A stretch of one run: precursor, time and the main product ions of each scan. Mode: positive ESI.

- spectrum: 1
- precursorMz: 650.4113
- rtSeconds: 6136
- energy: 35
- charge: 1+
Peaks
516.312 <5>, 598.539 <10>, 615.845 <36>, 616.449 <100>, 632.608 <5>,
633.812 <9>
END

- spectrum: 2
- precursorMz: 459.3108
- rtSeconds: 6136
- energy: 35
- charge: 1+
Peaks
241.838 <8>, 315.192 <73>, 328.929 <4>, 333.077 <100>, 414.197 <5>,
423.471 <16>, 427.501 <18>, 428.438 <6>, 441.118 <41>, 442.186 <6>
END

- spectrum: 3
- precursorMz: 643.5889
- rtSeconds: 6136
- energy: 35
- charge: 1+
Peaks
217.245 <14>, 243.099 <10>, 275.144 <18>, 353.732 <10>, 361.290 <10>,
372.204 <9>, 373.309 <9>, 376.144 <9>, 428.181 <12>, 453.811 <12>,
483.297 <11>, 501.842 <12>, 527.419 <28>, 531.352 <10>, 551.051 <10>,
555.395 <26>, 558.558 <9>, 589.680 <15>, 607.688 <24>, 612.318 <31>,
625.473 <100>, 626.708 <37>
END

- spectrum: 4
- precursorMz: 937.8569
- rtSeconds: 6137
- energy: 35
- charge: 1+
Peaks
373.289 <5>, 417.228 <9>, 431.135 <5>, 625.467 <100>, 642.324 <5>,
642.960 <14>, 665.571 <3>, 863.788 <11>
END

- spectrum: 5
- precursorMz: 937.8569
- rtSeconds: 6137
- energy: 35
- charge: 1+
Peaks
373.171 <5>, 417.110 <16>, 418.218 <5>, 431.147 <6>, 625.523 <100>,
626.549 <38>, 642.539 <15>, 643.280 <15>, 644.134 <11>, 665.971 <3>,
685.746 <4>, 863.848 <9>, 864.728 <8>
END

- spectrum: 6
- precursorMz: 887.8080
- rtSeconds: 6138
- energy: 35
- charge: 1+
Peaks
371.258 <23>, 373.230 <100>, 374.284 <25>, 390.847 <47>, 497.468 <18>,
556.624 <37>, 557.359 <53>, 561.684 <13>, 568.500 <14>, 574.122 <30>,
574.972 <38>, 575.747 <67>, 603.831 <17>, 625.422 <77>, 631.667 <47>,
635.437 <14>, 666.559 <23>, 721.267 <21>, 786.291 <14>, 799.230 <30>,
868.827 <15>, 869.573 <28>
END

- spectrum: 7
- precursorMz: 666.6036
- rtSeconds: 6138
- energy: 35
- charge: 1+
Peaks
311.705 <6>, 333.227 <4>, 381.314 <4>, 441.228 <5>, 442.129 <5>,
443.416 <6>, 517.166 <10>, 581.290 <4>, 591.776 <4>, 599.393 <26>,
610.399 <3>, 616.017 <6>, 616.713 <4>, 617.377 <100>, 620.619 <3>,
630.733 <6>, 647.996 <17>, 648.680 <14>, 649.624 <6>
END

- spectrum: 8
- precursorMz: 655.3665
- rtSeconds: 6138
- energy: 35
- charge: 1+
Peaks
215.055 <11>, 315.201 <46>, 389.302 <3>, 463.419 <26>, 537.411 <100>,
538.654 <4>, 555.458 <19>, 609.020 <4>, 636.595 <6>, 637.495 <21>
END

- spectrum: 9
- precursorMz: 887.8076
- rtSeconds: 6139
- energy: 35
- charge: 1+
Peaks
373.271 <91>, 374.255 <27>, 391.426 <19>, 497.115 <15>, 556.340 <51>,
557.372 <42>, 574.221 <19>, 575.563 <97>, 595.350 <17>, 602.270 <20>,
615.497 <20>, 625.476 <100>, 629.607 <11>, 630.682 <7>, 631.534 <9>,
632.215 <8>, 643.380 <11>, 695.589 <13>, 711.088 <11>, 720.615 <12>,
841.451 <15>, 869.434 <7>
END

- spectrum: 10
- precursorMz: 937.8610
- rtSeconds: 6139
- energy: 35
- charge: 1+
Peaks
373.295 <7>, 417.201 <16>, 431.105 <10>, 625.517 <100>, 642.275 <7>,
643.083 <14>, 665.718 <6>, 669.269 <4>, 685.555 <4>, 863.877 <9>
END

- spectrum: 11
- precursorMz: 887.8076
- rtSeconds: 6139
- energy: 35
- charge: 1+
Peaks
371.911 <21>, 373.245 <100>, 374.257 <20>, 390.981 <39>, 391.978 <17>,
528.706 <11>, 558.547 <7>, 574.604 <7>, 576.518 <32>, 625.595 <86>,
626.470 <22>, 636.473 <9>, 643.312 <24>, 646.649 <8>, 659.450 <9>,
660.804 <6>, 667.767 <6>, 675.375 <6>, 761.057 <18>, 827.948 <9>,
854.994 <8>, 869.680 <7>
END

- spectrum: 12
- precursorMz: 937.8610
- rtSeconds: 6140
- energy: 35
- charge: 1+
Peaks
373.246 <8>, 417.136 <41>, 418.142 <13>, 431.022 <17>, 432.151 <10>,
434.330 <5>, 448.321 <5>, 449.381 <5>, 625.504 <100>, 626.465 <74>,
642.982 <8>, 644.063 <17>, 644.983 <4>, 666.429 <8>, 667.239 <5>,
685.533 <7>, 686.731 <5>, 775.086 <3>, 861.313 <10>, 863.931 <7>,
864.919 <9>, 919.992 <5>
END

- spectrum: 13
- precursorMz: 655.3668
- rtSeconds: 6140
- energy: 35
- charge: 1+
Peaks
215.066 <6>, 315.193 <23>, 371.192 <4>, 463.363 <22>, 537.404 <100>,
555.449 <10>, 636.671 <5>, 637.495 <10>
END

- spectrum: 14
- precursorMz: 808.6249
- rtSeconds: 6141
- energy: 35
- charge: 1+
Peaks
419.380 <5>, 496.417 <100>, 497.428 <25>
END

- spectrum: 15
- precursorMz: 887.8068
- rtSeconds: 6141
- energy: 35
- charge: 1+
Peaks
373.199 <100>, 374.232 <26>, 375.100 <11>, 391.994 <12>, 414.273 <9>,
444.245 <19>, 466.833 <9>, 494.411 <8>, 496.835 <13>, 551.789 <19>,
558.199 <16>, 561.031 <8>, 575.397 <22>, 576.395 <35>, 601.387 <11>,
625.557 <27>, 626.519 <45>, 631.705 <10>, 635.813 <42>, 636.561 <15>,
644.223 <14>, 870.541 <12>
END

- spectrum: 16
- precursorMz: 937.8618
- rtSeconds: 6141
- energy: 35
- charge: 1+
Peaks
373.248 <7>, 417.133 <33>, 429.383 <3>, 431.054 <17>, 623.281 <4>,
625.603 <100>, 643.029 <23>, 685.444 <8>, 863.806 <15>, 919.619 <8>
END

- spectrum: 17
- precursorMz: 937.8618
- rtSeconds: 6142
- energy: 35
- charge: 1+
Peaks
373.383 <10>, 417.156 <81>, 418.214 <25>, 429.299 <4>, 430.969 <33>,
431.992 <17>, 434.964 <5>, 435.715 <5>, 449.064 <6>, 458.228 <7>,
614.787 <6>, 625.513 <89>, 626.593 <100>, 643.110 <17>, 644.026 <20>,
656.898 <4>, 670.275 <15>, 685.816 <11>, 686.546 <6>, 861.288 <3>,
863.894 <21>, 921.296 <4>
END

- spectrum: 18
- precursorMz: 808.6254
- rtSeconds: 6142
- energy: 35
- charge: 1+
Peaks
419.405 <5>, 496.442 <100>, 497.440 <24>
END

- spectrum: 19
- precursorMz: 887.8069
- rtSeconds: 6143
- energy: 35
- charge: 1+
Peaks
371.263 <9>, 373.289 <100>, 374.374 <19>, 389.236 <7>, 391.057 <26>,
414.017 <15>, 496.268 <7>, 497.715 <10>, 556.646 <9>, 574.309 <12>,
575.346 <15>, 576.477 <20>, 591.914 <6>, 606.816 <6>, 623.402 <6>,
625.505 <50>, 626.609 <36>, 635.568 <11>, 636.681 <7>, 642.788 <9>,
666.483 <7>, 870.636 <7>
END

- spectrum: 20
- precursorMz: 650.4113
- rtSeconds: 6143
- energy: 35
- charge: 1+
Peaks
516.155 <4>, 577.695 <6>, 598.550 <15>, 615.534 <24>, 616.329 <100>,
632.874 <8>, 634.129 <3>
END

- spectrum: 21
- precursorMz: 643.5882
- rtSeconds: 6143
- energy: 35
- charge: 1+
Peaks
315.363 <12>, 377.355 <6>, 409.258 <7>, 432.939 <8>, 442.098 <5>,
457.418 <8>, 469.437 <11>, 473.703 <12>, 489.276 <11>, 490.297 <5>,
527.308 <5>, 541.704 <7>, 551.356 <6>, 553.692 <21>, 567.242 <10>,
569.526 <23>, 594.304 <8>, 597.249 <8>, 607.686 <12>, 611.887 <26>,
625.518 <100>, 626.506 <33>
END

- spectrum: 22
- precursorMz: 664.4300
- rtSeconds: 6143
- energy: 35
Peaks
331.138 <6>, 341.378 <9>, 441.443 <19>, 515.307 <15>, 597.483 <36>,
607.278 <5>, 615.305 <100>, 646.625 <4>
END

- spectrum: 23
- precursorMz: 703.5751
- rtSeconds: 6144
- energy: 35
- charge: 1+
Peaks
339.380 <7>, 353.253 <6>, 364.132 <12>, 367.245 <9>, 461.037 <7>,
463.455 <12>, 505.547 <5>, 533.582 <8>, 559.511 <16>, 563.366 <8>,
567.276 <19>, 573.391 <6>, 577.401 <8>, 590.721 <11>, 591.486 <12>,
615.349 <57>, 629.494 <5>, 653.290 <6>, 667.581 <7>, 684.932 <31>,
685.557 <100>, 686.495 <8>
END

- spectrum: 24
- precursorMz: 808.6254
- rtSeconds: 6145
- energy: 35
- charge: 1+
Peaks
419.417 <4>, 496.444 <100>, 497.429 <31>
END

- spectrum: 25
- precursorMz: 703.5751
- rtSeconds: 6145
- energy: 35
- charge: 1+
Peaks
423.425 <5>, 447.278 <5>, 533.988 <7>, 535.623 <5>, 559.536 <29>,
563.507 <7>, 573.461 <11>, 577.547 <6>, 587.142 <8>, 589.502 <7>,
590.424 <5>, 591.462 <5>, 592.462 <6>, 593.723 <5>, 603.382 <5>,
607.718 <5>, 615.353 <22>, 616.298 <5>, 626.360 <9>, 641.529 <6>,
685.535 <100>, 686.586 <44>
END

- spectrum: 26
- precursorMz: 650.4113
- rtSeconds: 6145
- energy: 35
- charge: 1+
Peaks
369.412 <9>, 515.375 <4>, 516.302 <5>, 577.526 <26>, 595.383 <10>,
597.456 <5>, 598.387 <6>, 615.281 <46>, 616.332 <100>, 632.418 <8>,
633.377 <16>
END

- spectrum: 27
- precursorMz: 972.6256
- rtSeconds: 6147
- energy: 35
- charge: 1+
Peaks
309.201 <8>, 435.778 <13>, 554.707 <10>, 568.148 <7>, 601.862 <7>,
629.616 <7>, 630.610 <13>, 644.152 <8>, 648.610 <8>, 659.534 <40>,
683.300 <22>, 693.634 <15>, 715.532 <100>, 716.598 <38>, 789.460 <11>,
809.651 <34>, 810.635 <27>, 811.316 <19>, 886.653 <16>, 925.969 <7>,
941.073 <14>, 954.945 <10>
END

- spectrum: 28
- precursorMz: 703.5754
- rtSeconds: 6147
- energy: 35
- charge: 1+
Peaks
367.376 <7>, 423.461 <7>, 449.390 <7>, 458.543 <11>, 475.347 <7>,
482.957 <6>, 493.494 <14>, 527.327 <6>, 559.572 <15>, 560.403 <7>,
563.468 <16>, 573.696 <8>, 575.451 <17>, 590.390 <6>, 591.563 <12>,
603.402 <8>, 604.768 <6>, 616.395 <7>, 632.436 <8>, 668.464 <12>,
685.560 <100>, 686.534 <47>
END

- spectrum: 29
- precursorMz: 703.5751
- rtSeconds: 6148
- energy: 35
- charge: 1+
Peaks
340.174 <64>, 371.299 <28>, 393.078 <22>, 423.423 <33>, 429.528 <48>,
430.450 <23>, 432.307 <59>, 438.958 <100>, 461.683 <80>, 480.798 <20>,
521.122 <17>, 563.390 <27>, 564.351 <35>, 576.316 <20>, 585.582 <34>,
597.279 <60>, 615.200 <26>, 626.451 <58>, 629.944 <51>, 641.671 <41>,
650.806 <31>, 685.929 <55>
END

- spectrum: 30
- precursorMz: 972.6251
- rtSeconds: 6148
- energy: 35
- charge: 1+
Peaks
423.342 <11>, 435.415 <12>, 553.152 <20>, 615.335 <12>, 624.571 <10>,
628.807 <15>, 642.269 <20>, 659.530 <77>, 660.669 <63>, 683.626 <12>,
715.543 <95>, 716.462 <100>, 717.449 <22>, 725.922 <13>, 733.512 <12>,
810.745 <17>, 822.950 <36>, 869.683 <15>, 913.981 <16>, 927.650 <11>,
937.062 <12>, 955.513 <19>
END

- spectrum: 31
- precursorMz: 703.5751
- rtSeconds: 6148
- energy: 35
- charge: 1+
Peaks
339.414 <7>, 353.308 <4>, 391.693 <5>, 423.423 <7>, 444.651 <6>,
463.324 <5>, 493.575 <22>, 519.658 <4>, 548.545 <6>, 559.537 <7>,
560.719 <4>, 563.498 <13>, 568.224 <8>, 573.527 <6>, 577.467 <16>,
591.503 <15>, 592.602 <4>, 603.661 <6>, 626.340 <6>, 629.687 <6>,
685.513 <100>, 686.610 <33>
END

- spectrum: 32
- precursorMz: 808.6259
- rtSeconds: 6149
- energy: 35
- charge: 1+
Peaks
419.404 <8>, 496.410 <100>, 557.241 <5>
END

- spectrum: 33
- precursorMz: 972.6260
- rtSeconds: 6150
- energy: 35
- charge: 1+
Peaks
410.909 <17>, 523.759 <23>, 566.685 <16>, 569.586 <13>, 592.892 <18>,
659.502 <94>, 660.765 <15>, 683.698 <23>, 693.533 <17>, 715.515 <100>,
716.528 <55>, 717.522 <39>, 805.545 <13>, 810.488 <59>, 831.680 <19>,
897.553 <15>, 907.858 <16>, 918.542 <43>, 922.680 <15>, 927.260 <22>,
953.884 <37>, 954.934 <24>
END

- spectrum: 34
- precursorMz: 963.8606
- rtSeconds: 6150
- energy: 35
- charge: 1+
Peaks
373.297 <5>, 625.474 <100>, 642.762 <22>, 665.896 <5>, 890.012 <11>
END

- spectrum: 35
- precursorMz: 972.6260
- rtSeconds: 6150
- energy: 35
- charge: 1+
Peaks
519.252 <18>, 576.125 <20>, 642.722 <29>, 660.454 <26>, 661.653 <71>,
678.588 <28>, 693.455 <25>, 717.812 <100>, 729.292 <14>, 741.099 <21>,
781.890 <15>, 804.361 <27>, 809.647 <24>, 827.498 <29>, 857.321 <43>,
885.582 <20>, 889.101 <18>, 901.191 <21>, 910.429 <29>, 927.727 <14>,
954.859 <76>, 956.737 <39>
END

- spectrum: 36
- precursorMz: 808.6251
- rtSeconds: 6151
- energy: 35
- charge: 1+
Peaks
419.372 <5>, 496.406 <100>, 557.243 <9>
END

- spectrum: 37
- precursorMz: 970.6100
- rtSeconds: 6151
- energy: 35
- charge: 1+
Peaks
360.992 <14>, 495.251 <16>, 553.641 <14>, 573.626 <14>, 583.336 <13>,
590.063 <15>, 628.307 <13>, 646.533 <54>, 659.269 <46>, 713.333 <30>,
715.601 <28>, 726.474 <29>, 739.757 <20>, 756.538 <23>, 790.219 <18>,
792.026 <27>, 807.569 <57>, 808.561 <100>, 905.711 <24>, 933.611 <19>,
951.708 <49>, 952.835 <37>
END

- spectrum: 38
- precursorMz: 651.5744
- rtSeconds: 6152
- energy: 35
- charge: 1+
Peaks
311.087 <7>, 351.215 <13>, 369.278 <27>, 577.647 <82>, 595.397 <30>,
598.492 <5>, 616.290 <100>, 617.920 <4>, 632.819 <11>, 633.742 <15>
END

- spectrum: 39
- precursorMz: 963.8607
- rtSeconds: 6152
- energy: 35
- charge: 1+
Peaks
625.554 <100>, 642.394 <8>, 643.093 <19>, 666.110 <4>, 889.890 <10>
END

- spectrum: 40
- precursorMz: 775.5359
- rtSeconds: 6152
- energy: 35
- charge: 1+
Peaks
611.694 <7>, 613.604 <100>, 625.628 <3>, 637.605 <3>, 703.693 <5>,
739.356 <3>, 757.565 <12>
END

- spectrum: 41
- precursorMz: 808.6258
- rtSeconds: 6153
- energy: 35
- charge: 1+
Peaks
419.390 <7>, 496.453 <100>, 515.366 <5>, 557.383 <15>
END

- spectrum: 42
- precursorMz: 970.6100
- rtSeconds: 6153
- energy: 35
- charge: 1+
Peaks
390.478 <18>, 405.237 <10>, 457.045 <8>, 525.413 <9>, 530.855 <12>,
551.362 <8>, 580.083 <8>, 628.322 <18>, 629.169 <9>, 646.486 <79>,
652.732 <15>, 659.543 <35>, 660.479 <10>, 713.555 <39>, 714.626 <22>,
715.472 <28>, 790.492 <11>, 791.351 <12>, 808.399 <100>, 925.650 <8>,
951.855 <21>, 952.788 <45>
END

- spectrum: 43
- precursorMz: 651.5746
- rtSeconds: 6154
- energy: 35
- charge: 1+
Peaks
254.898 <3>, 293.345 <3>, 351.178 <18>, 352.180 <3>, 353.082 <5>,
369.176 <15>, 385.375 <3>, 419.472 <4>, 490.440 <5>, 519.545 <4>,
536.279 <4>, 567.354 <4>, 577.646 <100>, 595.156 <6>, 616.404 <55>,
633.582 <12>
END

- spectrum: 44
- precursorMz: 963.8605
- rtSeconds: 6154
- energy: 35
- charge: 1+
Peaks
373.222 <4>, 625.541 <100>, 642.645 <14>, 643.314 <13>, 666.066 <3>,
889.915 <17>
END

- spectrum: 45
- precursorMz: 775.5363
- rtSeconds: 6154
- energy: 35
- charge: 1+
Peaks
595.516 <4>, 611.637 <6>, 613.590 <100>, 744.214 <6>, 757.501 <16>
END

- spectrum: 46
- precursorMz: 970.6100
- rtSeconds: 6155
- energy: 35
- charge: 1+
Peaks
344.098 <12>, 375.183 <12>, 405.255 <14>, 469.366 <15>, 523.886 <25>,
592.639 <14>, 613.701 <13>, 646.398 <92>, 659.629 <44>, 660.480 <12>,
686.070 <24>, 689.459 <11>, 694.506 <12>, 713.452 <49>, 714.298 <23>,
773.487 <31>, 807.515 <43>, 808.512 <100>, 882.056 <12>, 898.057 <11>,
951.840 <34>, 952.637 <21>
END

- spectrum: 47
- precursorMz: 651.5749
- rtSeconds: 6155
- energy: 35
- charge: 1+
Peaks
311.339 <5>, 351.209 <12>, 369.279 <40>, 431.662 <4>, 469.321 <7>,
514.553 <3>, 516.385 <10>, 527.272 <4>, 563.002 <4>, 577.623 <100>,
595.215 <40>, 598.653 <7>, 615.820 <14>, 616.435 <45>, 632.706 <6>,
633.537 <9>
END

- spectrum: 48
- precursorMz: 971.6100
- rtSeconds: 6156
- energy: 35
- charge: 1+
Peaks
440.434 <9>, 529.488 <11>, 553.340 <12>, 629.487 <8>, 641.816 <10>,
646.594 <20>, 647.490 <15>, 659.414 <51>, 661.466 <10>, 689.565 <12>,
714.421 <18>, 715.523 <100>, 716.234 <6>, 780.544 <8>, 808.232 <27>,
809.429 <80>, 810.075 <18>, 810.701 <11>, 817.396 <7>, 829.583 <14>,
911.699 <6>, 971.614 <8>
END

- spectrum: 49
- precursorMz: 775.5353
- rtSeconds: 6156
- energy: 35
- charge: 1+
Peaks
479.347 <3>, 611.640 <5>, 613.657 <100>, 739.195 <5>, 757.677 <4>
END

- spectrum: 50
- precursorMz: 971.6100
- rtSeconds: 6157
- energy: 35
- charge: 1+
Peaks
347.352 <21>, 405.141 <11>, 497.487 <9>, 598.571 <11>, 629.002 <11>,
646.118 <16>, 647.635 <29>, 659.384 <59>, 660.568 <16>, 661.610 <11>,
704.314 <12>, 713.485 <18>, 714.419 <20>, 715.526 <100>, 716.445 <13>,
801.219 <8>, 808.518 <23>, 809.675 <60>, 810.759 <13>, 899.848 <9>,
925.423 <12>, 953.839 <27>
END

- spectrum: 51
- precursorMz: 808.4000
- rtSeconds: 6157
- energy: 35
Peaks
383.323 <4>, 419.379 <6>, 437.231 <6>, 469.462 <6>, 496.433 <100>,
497.368 <4>, 515.293 <16>, 557.257 <68>, 731.253 <5>
END

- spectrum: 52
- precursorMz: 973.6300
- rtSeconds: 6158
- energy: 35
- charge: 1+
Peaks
365.396 <25>, 548.400 <39>, 649.063 <47>, 659.590 <50>, 661.490 <38>,
663.657 <28>, 669.393 <28>, 676.659 <28>, 693.427 <22>, 703.962 <28>,
704.649 <25>, 715.820 <23>, 716.567 <22>, 717.510 <100>, 718.433 <33>,
771.606 <37>, 793.674 <25>, 811.198 <73>, 843.246 <26>, 871.605 <46>,
954.656 <50>, 955.672 <77>
END

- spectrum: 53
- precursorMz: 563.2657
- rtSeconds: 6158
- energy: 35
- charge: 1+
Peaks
431.472 <5>, 445.390 <5>, 473.496 <4>, 485.364 <4>, 490.361 <22>,
491.482 <8>, 503.492 <23>, 504.412 <100>, 505.351 <33>, 545.353 <46>,
546.379 <17>, 548.483 <9>
END

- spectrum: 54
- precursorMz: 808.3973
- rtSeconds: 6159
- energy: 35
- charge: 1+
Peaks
383.303 <5>, 419.410 <6>, 437.301 <4>, 469.303 <6>, 496.386 <100>,
497.188 <4>, 515.302 <16>, 556.660 <3>, 557.269 <65>, 731.202 <4>
END

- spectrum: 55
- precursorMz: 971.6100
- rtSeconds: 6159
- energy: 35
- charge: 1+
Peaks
346.769 <16>, 460.375 <12>, 615.339 <24>, 629.496 <16>, 646.679 <24>,
647.476 <46>, 657.506 <11>, 659.453 <55>, 660.571 <31>, 714.981 <84>,
715.590 <100>, 716.662 <14>, 808.543 <69>, 809.432 <48>, 827.693 <12>,
871.545 <33>, 897.472 <17>, 908.740 <11>, 911.534 <16>, 922.499 <16>,
952.733 <33>, 953.625 <23>
END

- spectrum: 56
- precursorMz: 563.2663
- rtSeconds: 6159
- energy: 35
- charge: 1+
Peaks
431.331 <4>, 485.369 <7>, 489.395 <5>, 490.355 <25>, 491.460 <15>,
503.378 <27>, 504.355 <100>, 505.416 <37>, 545.346 <50>, 546.380 <16>,
548.383 <6>
END

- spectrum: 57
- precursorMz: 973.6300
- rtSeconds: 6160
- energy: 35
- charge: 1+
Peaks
642.438 <22>, 659.393 <15>, 684.374 <9>, 694.359 <27>, 698.435 <10>,
716.553 <48>, 717.375 <100>, 718.279 <14>, 734.828 <14>, 801.824 <11>,
810.583 <15>, 811.847 <11>, 843.633 <19>, 873.743 <13>, 884.811 <15>,
899.239 <10>, 900.171 <11>, 913.437 <13>, 923.730 <9>, 954.744 <22>,
955.641 <35>, 956.431 <16>
END

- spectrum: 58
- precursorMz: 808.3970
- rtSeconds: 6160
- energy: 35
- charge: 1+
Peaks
383.432 <5>, 419.381 <8>, 437.311 <5>, 469.365 <9>, 496.423 <100>,
497.276 <9>, 515.342 <27>, 557.220 <93>, 731.197 <5>
END

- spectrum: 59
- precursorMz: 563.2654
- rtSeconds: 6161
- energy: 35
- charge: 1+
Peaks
431.301 <4>, 446.425 <3>, 473.280 <3>, 485.479 <6>, 489.396 <5>,
490.336 <22>, 491.390 <11>, 503.462 <31>, 504.394 <100>, 505.348 <42>,
544.696 <4>, 545.394 <47>, 546.356 <16>, 548.415 <6>
END

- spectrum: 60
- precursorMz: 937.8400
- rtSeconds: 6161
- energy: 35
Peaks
373.202 <6>, 429.415 <6>, 625.483 <100>, 642.932 <24>, 665.934 <4>,
863.867 <10>
END

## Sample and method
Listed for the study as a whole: food metagenome, blank sample
MS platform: LTQ-FT (Thermo Fisher Scientific)
Run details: organism: food metagenome; food: Bread
Project: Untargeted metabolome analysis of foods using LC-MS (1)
